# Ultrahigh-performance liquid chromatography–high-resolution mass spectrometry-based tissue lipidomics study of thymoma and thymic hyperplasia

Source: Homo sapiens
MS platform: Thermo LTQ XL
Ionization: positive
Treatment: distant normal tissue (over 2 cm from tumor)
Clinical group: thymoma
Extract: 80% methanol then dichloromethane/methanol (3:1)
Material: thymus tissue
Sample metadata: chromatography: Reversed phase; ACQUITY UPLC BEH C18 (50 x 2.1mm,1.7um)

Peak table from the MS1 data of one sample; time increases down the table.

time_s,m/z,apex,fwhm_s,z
410,785.286,8.0e3,7,-
410,782.113,7.8e3,15,-
410,784.913,7.7e3,7,-
410,732.458,6.9e3,13,-
410,785.760,6.8e3,11,-
410,315.331,6.0e3,5,-
411,196.798,3.2e4,8,-
411,703.608,2.9e4,5,1
411,283.741,2.5e4,21,-
411,782.295,1.7e4,7,2
411,782.875,1.6e4,9,-
411,782.323,1.5e4,9,2
411,783.843,1.4e4,5,1
411,782.888,1.4e4,10,-
411,732.482,1.1e4,18,-
411,782.187,1.1e4,11,-
411,782.232,1.0e4,11,-
411,781.571,1.0e4,11,2
411,820.519,9.6e3,10,-
411,782.142,9.6e3,7,-
411,173.794,9.0e3,8,-
411,817.545,8.3e3,6,2
411,782.985,8.0e3,11,3
411,782.046,7.4e3,8,-
411,776.252,7.1e3,10,-
411,722.510,7.0e3,8,-
411,783.918,6.9e3,9,-
412,818.600,2.6e4,14,-
412,782.903,1.7e4,8,2
412,783.719,1.6e4,10,-
412,733.526,1.5e4,12,-
412,782.855,1.5e4,9,1
412,782.284,1.3e4,10,2
412,732.495,1.2e4,16,-
412,198.689,1.1e4,11,-
412,782.218,1.1e4,12,-
412,870.539,1.1e4,10,-
412,783.968,1.0e4,5,2
412,783.785,9.1e3,13,1
412,241.430,7.4e3,10,-
412,788.966,7.4e3,10,-
412,784.685,7.2e3,13,2
412,783.951,5.8e3,7,-
412,782.636,7.5e4,13,-
412,273.493,2.2e4,9,-
412,198.691,2.1e4,8,-
412,732.612,1.6e4,19,-
412,429.207,1.1e4,5,-
412,783.034,9.5e3,6,-
412,784.802,8.8e3,8,-
412,539.160,8.4e3,13,-
412,788.587,7.7e3,8,-
412,196.720,6.1e3,20,-
412,831.059,5.6e3,8,-
413,782.625,8.4e4,7,1
413,808.549,7.2e4,13,1
413,782.667,3.0e4,6,-
413,783.503,2.9e4,12,1
413,196.800,2.8e4,10,-
413,792.570,2.7e4,15,1
413,808.517,2.6e4,10,1
413,732.590,2.6e4,19,-
413,805.550,2.5e4,15,-
413,732.602,1.5e4,16,-
413,809.647,1.3e4,11,-
413,768.590,1.2e4,12,-
413,809.503,1.2e4,13,-
413,198.856,8.8e3,13,-
414,808.560,7.7e4,13,-
414,808.613,7.1e4,14,-
414,808.643,3.1e4,11,1
414,808.535,3.0e4,11,1
414,808.509,2.5e4,14,1
414,782.391,2.1e4,11,3
414,732.510,1.4e4,14,-
414,808.686,1.4e4,4,-
414,783.392,9.4e3,5,-
414,736.563,7.1e3,28,-
414,198.979,5.9e3,7,-
415,884.611,9.8e3,16,1
415,202.399,7.9e3,14,-
415,848.518,7.4e3,17,-
416,742.572,1.5e4,17,1
416,733.594,1.1e4,14,-
416,186.043,6.1e3,15,-
417,830.563,2.5e4,10,1
417,202.148,1.7e4,14,-
417,661.525,1.6e4,11,1
417,782.763,8.5e3,5,-
417,141.113,7.4e3,12,-
417,151.096,5.9e3,15,-
418,809.614,4.0e4,11,-
418,809.552,3.8e4,6,-
418,732.522,3.6e4,22,-
418,754.573,2.9e4,10,1
418,758.538,1.9e4,5,-
418,808.502,1.4e4,16,-
418,808.483,1.3e4,12,1
418,808.676,1.3e4,15,1
418,755.605,1.2e4,12,1
